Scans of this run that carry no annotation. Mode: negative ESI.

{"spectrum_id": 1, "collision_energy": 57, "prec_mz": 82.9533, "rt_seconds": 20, "Mz": [66.958, 82.953], "intensity": [131, 1000]}

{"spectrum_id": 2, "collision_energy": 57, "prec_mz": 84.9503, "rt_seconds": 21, "Mz": [59.669, 68.955, 84.950], "intensity": [11, 116, 1000]}

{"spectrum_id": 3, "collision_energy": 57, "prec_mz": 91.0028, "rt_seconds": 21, "Mz": [71.629], "intensity": [1000]}

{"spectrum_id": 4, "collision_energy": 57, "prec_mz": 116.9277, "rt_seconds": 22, "Mz": [73.029, 99.904, 99.925, 100.925, 116.928], "intensity": [26, 21, 674, 31, 1000]}

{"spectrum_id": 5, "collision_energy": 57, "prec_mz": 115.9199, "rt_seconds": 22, "Mz": [55.362, 59.102, 60.125, 93.613, 99.925, 115.920], "intensity": [46, 47, 45, 50, 624, 1000]}

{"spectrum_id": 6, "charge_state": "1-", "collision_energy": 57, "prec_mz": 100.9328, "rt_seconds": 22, "Mz": [50.846, 55.752, 59.771, 61.745, 81.353, 100.933], "intensity": [338, 357, 340, 385, 392, 1000]}

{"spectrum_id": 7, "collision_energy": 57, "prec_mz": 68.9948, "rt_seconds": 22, "Mz": [53.693, 56.989, 58.422, 62.075, 64.093, 64.718, 66.830, 67.049, 67.074, 68.995], "intensity": [46, 44, 44, 46, 46, 47, 41, 44, 41, 1000]}

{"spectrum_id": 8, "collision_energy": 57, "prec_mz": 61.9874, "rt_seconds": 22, "Mz": [61.987], "intensity": [1000]}

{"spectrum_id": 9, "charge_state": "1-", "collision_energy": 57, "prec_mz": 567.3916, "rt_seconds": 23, "Mz": [59.656, 65.349, 67.984, 70.429, 70.513, 88.426, 90.861, 101.729, 105.201, 476.045], "intensity": [826, 1000, 796, 790, 797, 991, 919, 856, 917, 934]}

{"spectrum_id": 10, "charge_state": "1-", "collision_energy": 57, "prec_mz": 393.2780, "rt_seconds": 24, "Mz": [54.441, 58.736], "intensity": [1000, 865]}

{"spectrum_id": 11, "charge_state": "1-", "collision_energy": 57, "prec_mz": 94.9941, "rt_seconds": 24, "Mz": [51.902, 53.934, 84.014, 94.994], "intensity": [184, 175, 186, 1000]}

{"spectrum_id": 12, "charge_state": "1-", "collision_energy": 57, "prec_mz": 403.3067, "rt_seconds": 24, "Mz": [52.737, 70.932, 93.068, 125.214, 156.385, 247.095], "intensity": [691, 1000, 791, 726, 746, 882]}

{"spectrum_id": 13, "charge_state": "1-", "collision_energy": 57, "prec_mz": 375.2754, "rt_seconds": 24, "Mz": [62.000, 112.845, 181.785, 194.012, 263.093], "intensity": [903, 784, 802, 1000, 819]}

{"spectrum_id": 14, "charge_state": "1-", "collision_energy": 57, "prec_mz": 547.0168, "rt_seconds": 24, "Mz": [60.892, 85.087, 245.034, 256.197, 307.314], "intensity": [943, 748, 1000, 884, 844]}

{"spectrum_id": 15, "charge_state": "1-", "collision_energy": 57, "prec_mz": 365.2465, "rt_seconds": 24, "Mz": [167.011, 180.045, 181.835, 362.068], "intensity": [882, 1000, 910, 931]}

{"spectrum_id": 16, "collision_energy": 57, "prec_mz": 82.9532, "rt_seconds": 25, "Mz": [66.958, 82.953], "intensity": [135, 1000]}

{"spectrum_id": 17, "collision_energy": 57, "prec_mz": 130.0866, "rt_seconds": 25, "Mz": [88.039, 130.087], "intensity": [52, 1000]}

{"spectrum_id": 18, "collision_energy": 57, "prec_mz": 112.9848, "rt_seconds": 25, "Mz": [68.995, 112.985], "intensity": [1000, 41]}

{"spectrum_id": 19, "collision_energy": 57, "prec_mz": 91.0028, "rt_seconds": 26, "Mz": [52.267, 57.335, 57.828, 64.181, 89.092], "intensity": [1000, 909, 948, 839, 916]}

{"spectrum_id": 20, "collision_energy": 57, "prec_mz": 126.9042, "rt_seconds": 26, "Mz": [63.961, 79.956, 80.964, 126.904], "intensity": [34, 502, 275, 1000]}

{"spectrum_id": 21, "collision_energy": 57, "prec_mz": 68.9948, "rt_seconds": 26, "Mz": [55.792, 59.873, 63.604, 68.995], "intensity": [31, 27, 32, 1000]}

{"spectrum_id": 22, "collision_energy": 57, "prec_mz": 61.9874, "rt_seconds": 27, "Mz": [57.907, 61.987], "intensity": [6, 1000]}

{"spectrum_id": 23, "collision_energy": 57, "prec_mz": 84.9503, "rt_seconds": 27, "Mz": [52.960, 68.955, 80.075, 84.950], "intensity": [12, 142, 8, 1000]}

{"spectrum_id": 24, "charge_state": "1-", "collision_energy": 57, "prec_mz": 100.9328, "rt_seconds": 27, "Mz": [59.527, 69.739, 100.933], "intensity": [418, 379, 1000]}

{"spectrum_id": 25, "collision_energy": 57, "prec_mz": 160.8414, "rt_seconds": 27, "Mz": [52.969, 79.956, 99.924, 116.928, 160.842], "intensity": [29, 51, 27, 48, 1000]}

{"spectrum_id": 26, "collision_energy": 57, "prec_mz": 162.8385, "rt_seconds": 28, "Mz": [92.995, 94.042, 142.991, 162.839], "intensity": [50, 20, 25, 1000]}

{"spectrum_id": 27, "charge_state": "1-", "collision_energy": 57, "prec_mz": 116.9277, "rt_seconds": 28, "Mz": [73.028, 99.925, 100.925, 116.928], "intensity": [66, 763, 38, 1000]}

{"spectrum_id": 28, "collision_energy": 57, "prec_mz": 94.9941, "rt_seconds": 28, "Mz": [61.068, 76.969, 94.994], "intensity": [92, 186, 1000]}

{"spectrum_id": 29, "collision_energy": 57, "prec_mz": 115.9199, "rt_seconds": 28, "Mz": [99.925, 99.932, 106.100, 115.920], "intensity": [851, 120, 82, 1000]}

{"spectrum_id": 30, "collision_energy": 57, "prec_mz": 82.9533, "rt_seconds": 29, "Mz": [66.958, 82.953], "intensity": [112, 1000]}

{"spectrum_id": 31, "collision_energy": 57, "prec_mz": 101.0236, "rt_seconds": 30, "Mz": [57.034, 101.024], "intensity": [376, 1000]}

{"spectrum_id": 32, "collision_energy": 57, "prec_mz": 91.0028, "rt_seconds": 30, "Mz": [60.309, 75.816], "intensity": [720, 1000]}

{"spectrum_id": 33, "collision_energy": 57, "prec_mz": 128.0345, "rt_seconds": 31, "Mz": [79.956, 93.993, 97.796, 128.034], "intensity": [158, 56, 64, 1000]}

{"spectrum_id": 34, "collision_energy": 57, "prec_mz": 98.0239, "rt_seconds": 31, "Mz": [58.272, 69.192, 98.024], "intensity": [200, 210, 1000]}

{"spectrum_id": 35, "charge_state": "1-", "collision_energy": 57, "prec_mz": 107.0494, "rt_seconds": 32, "Mz": [56.052, 107.049], "intensity": [13, 1000]}

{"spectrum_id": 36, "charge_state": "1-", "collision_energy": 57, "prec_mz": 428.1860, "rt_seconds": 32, "Mz": [130.086, 200.038, 227.140, 361.429, 428.186], "intensity": [234, 299, 310, 112, 1000]}

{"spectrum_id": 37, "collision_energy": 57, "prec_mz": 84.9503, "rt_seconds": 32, "Mz": [68.955, 69.034, 84.950], "intensity": [126, 7, 1000]}

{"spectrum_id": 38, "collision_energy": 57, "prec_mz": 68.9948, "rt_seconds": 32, "Mz": [54.883, 55.194, 57.304, 59.145, 60.113, 61.451, 62.889, 65.418, 66.523, 68.995], "intensity": [36, 36, 37, 38, 38, 38, 39, 36, 37, 1000]}

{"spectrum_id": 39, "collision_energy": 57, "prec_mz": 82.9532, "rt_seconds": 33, "Mz": [66.958, 82.953], "intensity": [133, 1000]}

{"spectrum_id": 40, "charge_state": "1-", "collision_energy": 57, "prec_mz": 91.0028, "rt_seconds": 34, "Mz": [51.174, 56.644, 61.994, 72.301], "intensity": [790, 918, 1000, 902]}

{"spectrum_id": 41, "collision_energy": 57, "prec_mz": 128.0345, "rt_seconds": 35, "Mz": [72.865, 128.035], "intensity": [64, 1000]}

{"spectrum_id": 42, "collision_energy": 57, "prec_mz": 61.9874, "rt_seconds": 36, "Mz": [61.987], "intensity": [1000]}

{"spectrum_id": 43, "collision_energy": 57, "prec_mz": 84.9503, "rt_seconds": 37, "Mz": [65.916, 68.955, 84.950], "intensity": [9, 126, 1000]}

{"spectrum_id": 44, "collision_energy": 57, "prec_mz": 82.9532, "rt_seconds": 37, "Mz": [66.958, 82.953], "intensity": [140, 1000]}

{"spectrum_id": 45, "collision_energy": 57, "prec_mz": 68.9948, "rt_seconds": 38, "Mz": [54.247, 64.612, 68.995], "intensity": [36, 40, 1000]}

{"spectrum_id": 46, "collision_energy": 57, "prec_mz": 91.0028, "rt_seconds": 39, "Mz": [81.170], "intensity": [1000]}

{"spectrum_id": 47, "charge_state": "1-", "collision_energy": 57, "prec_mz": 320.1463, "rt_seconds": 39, "Mz": [53.956, 61.987, 257.150, 259.850], "intensity": [46, 1000, 55, 45]}

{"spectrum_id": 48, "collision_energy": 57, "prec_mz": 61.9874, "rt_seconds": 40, "Mz": [61.987], "intensity": [1000]}

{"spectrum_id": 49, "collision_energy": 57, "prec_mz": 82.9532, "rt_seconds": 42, "Mz": [66.958, 73.103, 82.953], "intensity": [123, 8, 1000]}

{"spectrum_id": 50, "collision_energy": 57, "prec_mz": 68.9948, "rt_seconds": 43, "Mz": [68.995], "intensity": [1000]}

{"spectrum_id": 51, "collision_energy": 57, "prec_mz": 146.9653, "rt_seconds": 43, "Mz": [61.987, 87.924, 102.948, 123.945, 142.862], "intensity": [1000, 26, 62, 39, 21]}

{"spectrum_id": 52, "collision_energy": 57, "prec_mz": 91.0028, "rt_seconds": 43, "Mz": [57.513, 71.725, 74.389, 78.489, 88.804], "intensity": [1000, 813, 828, 886, 966]}

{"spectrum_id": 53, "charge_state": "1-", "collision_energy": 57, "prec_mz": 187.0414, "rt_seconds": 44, "Mz": [71.013, 92.995, 115.020, 116.995, 142.964, 187.041], "intensity": [70, 39, 1000, 51, 30, 873]}

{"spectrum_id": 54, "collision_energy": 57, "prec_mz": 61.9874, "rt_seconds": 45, "Mz": [61.987], "intensity": [1000]}

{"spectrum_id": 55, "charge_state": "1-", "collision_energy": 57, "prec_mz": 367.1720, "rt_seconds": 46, "Mz": [69.003, 183.081, 245.009, 320.790], "intensity": [276, 1000, 278, 337]}

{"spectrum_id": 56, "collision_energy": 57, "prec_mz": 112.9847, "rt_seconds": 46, "Mz": [68.995, 112.984], "intensity": [1000, 40]}

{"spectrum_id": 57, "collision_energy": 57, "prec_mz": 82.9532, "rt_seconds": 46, "Mz": [50.963, 66.958, 82.953], "intensity": [6, 135, 1000]}

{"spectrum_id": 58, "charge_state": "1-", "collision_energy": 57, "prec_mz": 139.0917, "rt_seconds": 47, "Mz": [54.814, 57.667, 104.951, 131.995, 139.092], "intensity": [135, 126, 241, 138, 1000]}

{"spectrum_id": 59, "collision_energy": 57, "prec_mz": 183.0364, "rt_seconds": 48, "Mz": [73.099, 104.956, 139.092], "intensity": [26, 30, 1000]}

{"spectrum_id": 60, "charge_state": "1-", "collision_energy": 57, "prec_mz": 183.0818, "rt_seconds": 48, "Mz": [136.070, 139.092, 139.119, 183.082], "intensity": [18, 870, 19, 1000]}

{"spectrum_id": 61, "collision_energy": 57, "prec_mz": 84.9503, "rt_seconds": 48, "Mz": [68.955, 84.950], "intensity": [112, 1000]}

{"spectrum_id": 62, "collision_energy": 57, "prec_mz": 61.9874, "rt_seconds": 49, "Mz": [61.987], "intensity": [1000]}

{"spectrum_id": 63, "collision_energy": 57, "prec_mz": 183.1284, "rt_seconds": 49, "Mz": [80.077, 102.103, 136.070, 139.092, 139.118], "intensity": [17, 19, 23, 1000, 18]}

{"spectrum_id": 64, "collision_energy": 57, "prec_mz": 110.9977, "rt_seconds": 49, "Mz": [60.883, 69.683, 110.999], "intensity": [904, 836, 1000]}

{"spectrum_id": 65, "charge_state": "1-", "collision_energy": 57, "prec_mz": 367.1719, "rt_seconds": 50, "Mz": [70.991, 74.001, 183.082, 293.260], "intensity": [803, 914, 875, 1000]}

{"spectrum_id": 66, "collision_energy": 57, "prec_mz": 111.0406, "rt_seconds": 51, "Mz": [65.837, 71.243, 96.053], "intensity": [765, 1000, 800]}

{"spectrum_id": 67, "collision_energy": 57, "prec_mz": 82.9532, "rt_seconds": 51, "Mz": [50.963, 66.958, 82.953], "intensity": [5, 111, 1000]}

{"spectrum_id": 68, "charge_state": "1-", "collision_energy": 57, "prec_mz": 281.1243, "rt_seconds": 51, "Mz": [50.048, 57.935, 85.986, 104.951], "intensity": [951, 893, 748, 1000]}

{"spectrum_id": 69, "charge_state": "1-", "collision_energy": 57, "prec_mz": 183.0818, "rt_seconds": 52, "Mz": [68.995, 104.126, 112.845, 139.092, 183.082], "intensity": [36, 36, 39, 908, 1000]}

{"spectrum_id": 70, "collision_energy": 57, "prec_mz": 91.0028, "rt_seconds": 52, "Mz": [50.396, 76.782], "intensity": [936, 1000]}

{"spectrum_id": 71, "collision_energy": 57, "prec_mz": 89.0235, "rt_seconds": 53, "Mz": [59.013, 89.024], "intensity": [575, 1000]}

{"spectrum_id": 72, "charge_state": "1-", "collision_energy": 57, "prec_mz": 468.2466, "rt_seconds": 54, "Mz": [125.099, 129.172, 262.048, 367.300], "intensity": [915, 848, 983, 1000]}

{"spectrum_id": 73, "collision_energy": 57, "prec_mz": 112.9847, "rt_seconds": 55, "Mz": [68.995, 112.985], "intensity": [1000, 35]}

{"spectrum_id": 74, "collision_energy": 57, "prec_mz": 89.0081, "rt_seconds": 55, "Mz": [71.013, 79.954, 84.081, 87.008], "intensity": [1000, 650, 757, 844]}

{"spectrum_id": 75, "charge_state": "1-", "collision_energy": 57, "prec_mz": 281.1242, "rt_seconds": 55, "Mz": [61.987, 68.833, 72.940, 76.853, 78.468, 101.623, 150.425, 165.367, 204.575, 245.680], "intensity": [1000, 153, 154, 157, 162, 179, 171, 161, 180, 189]}

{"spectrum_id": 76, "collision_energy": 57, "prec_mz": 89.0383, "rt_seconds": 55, "Mz": [56.475, 58.872, 59.506, 71.013, 87.008], "intensity": [361, 397, 513, 869, 1000]}

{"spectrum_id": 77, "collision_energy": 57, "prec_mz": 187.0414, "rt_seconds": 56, "Mz": [50.980, 71.013, 82.993, 114.999, 115.020, 115.045, 116.995, 142.963, 187.041], "intensity": [9, 38, 9, 15, 777, 14, 11, 17, 1000]}

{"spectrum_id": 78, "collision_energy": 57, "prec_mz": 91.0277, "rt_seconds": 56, "Mz": [57.901, 58.892, 61.915, 66.054, 69.889, 69.931, 72.912, 78.998, 79.911, 91.028], "intensity": [40, 44, 40, 46, 45, 44, 41, 41, 43, 1000]}

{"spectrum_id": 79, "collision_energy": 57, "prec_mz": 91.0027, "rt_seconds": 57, "Mz": [65.019, 84.193], "intensity": [956, 1000]}

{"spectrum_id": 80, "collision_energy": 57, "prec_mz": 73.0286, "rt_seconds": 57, "Mz": [57.256, 62.664, 73.029], "intensity": [15, 13, 1000]}

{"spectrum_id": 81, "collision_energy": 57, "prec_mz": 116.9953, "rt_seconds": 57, "Mz": [73.029, 75.107, 99.008, 99.925], "intensity": [1000, 12, 98, 25]}

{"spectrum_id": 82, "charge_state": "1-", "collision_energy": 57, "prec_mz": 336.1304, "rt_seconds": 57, "Mz": [58.682, 66.478, 73.028, 74.271, 110.304, 114.659, 117.018, 311.564], "intensity": [172, 191, 459, 219, 212, 192, 1000, 202]}

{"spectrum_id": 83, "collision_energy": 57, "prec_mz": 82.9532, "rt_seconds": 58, "Mz": [66.958, 82.953], "intensity": [118, 1000]}

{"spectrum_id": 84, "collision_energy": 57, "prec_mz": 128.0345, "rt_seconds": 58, "Mz": [79.509, 128.035], "intensity": [69, 1000]}

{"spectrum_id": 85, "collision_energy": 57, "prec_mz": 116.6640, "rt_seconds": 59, "Mz": [60.787, 73.029, 87.388, 107.295], "intensity": [313, 1000, 345, 320]}

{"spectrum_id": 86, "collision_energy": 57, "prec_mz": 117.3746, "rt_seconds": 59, "Mz": [73.029, 99.008], "intensity": [1000, 93]}

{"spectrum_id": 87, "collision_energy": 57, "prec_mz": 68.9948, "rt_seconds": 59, "Mz": [65.395, 68.995], "intensity": [55, 1000]}

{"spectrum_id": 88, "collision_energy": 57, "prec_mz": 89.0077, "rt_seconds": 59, "Mz": [89.024], "intensity": [1000]}

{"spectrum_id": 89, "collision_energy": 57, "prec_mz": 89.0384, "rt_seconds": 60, "Mz": [71.013, 87.008], "intensity": [1000, 663]}

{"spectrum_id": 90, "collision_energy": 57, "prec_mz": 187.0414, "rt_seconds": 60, "Mz": [71.013, 76.979, 94.001, 99.925, 115.020, 187.041], "intensity": [36, 15, 15, 28, 653, 1000]}

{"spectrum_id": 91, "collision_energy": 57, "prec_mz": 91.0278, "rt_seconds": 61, "Mz": [57.652, 91.028], "intensity": [170, 1000]}

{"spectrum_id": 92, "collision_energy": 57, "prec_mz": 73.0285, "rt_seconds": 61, "Mz": [73.029], "intensity": [1000]}

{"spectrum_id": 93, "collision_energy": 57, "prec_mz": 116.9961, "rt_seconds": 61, "Mz": [73.029, 73.760, 98.563, 99.008, 103.387, 105.319], "intensity": [1000, 16, 18, 96, 15, 15]}

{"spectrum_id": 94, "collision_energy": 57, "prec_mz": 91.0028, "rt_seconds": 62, "Mz": [55.929, 74.194, 81.829], "intensity": [1000, 869, 993]}

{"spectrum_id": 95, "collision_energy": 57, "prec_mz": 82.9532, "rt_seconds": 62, "Mz": [66.958, 82.953], "intensity": [112, 1000]}

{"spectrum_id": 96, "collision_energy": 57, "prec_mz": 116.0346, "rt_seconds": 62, "Mz": [72.044, 92.933, 98.024, 99.925, 116.034], "intensity": [260, 109, 404, 1000, 132]}

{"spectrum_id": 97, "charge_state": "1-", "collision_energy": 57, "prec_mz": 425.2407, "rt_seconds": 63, "Mz": [188.215, 199.070, 213.124, 244.915, 425.242], "intensity": [183, 195, 385, 187, 1000]}

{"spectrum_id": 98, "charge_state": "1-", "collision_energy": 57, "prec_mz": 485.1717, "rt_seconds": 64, "Mz": [61.088, 78.985, 89.580, 92.261, 93.619, 145.052, 164.284, 249.630], "intensity": [945, 814, 801, 956, 1000, 885, 891, 862]}

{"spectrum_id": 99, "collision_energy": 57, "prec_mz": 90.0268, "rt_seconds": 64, "Mz": [76.161, 82.553, 83.269, 90.027], "intensity": [78, 81, 90, 1000]}

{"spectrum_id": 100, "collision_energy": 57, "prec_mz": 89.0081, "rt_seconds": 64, "Mz": [68.931, 71.013, 75.914], "intensity": [554, 1000, 613]}

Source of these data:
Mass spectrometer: Thermo Q Exactive HF hybrid Orbitrap
Preparation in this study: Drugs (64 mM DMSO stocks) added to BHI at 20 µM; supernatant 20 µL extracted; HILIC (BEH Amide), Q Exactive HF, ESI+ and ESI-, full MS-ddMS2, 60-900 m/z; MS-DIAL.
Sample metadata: medium: Brain Heart Infusion; dose: 20 µM; run type: medium control; treatment: Dextromethorphanhydrobromidemonohydrate; material: bacterial growth medium
Title: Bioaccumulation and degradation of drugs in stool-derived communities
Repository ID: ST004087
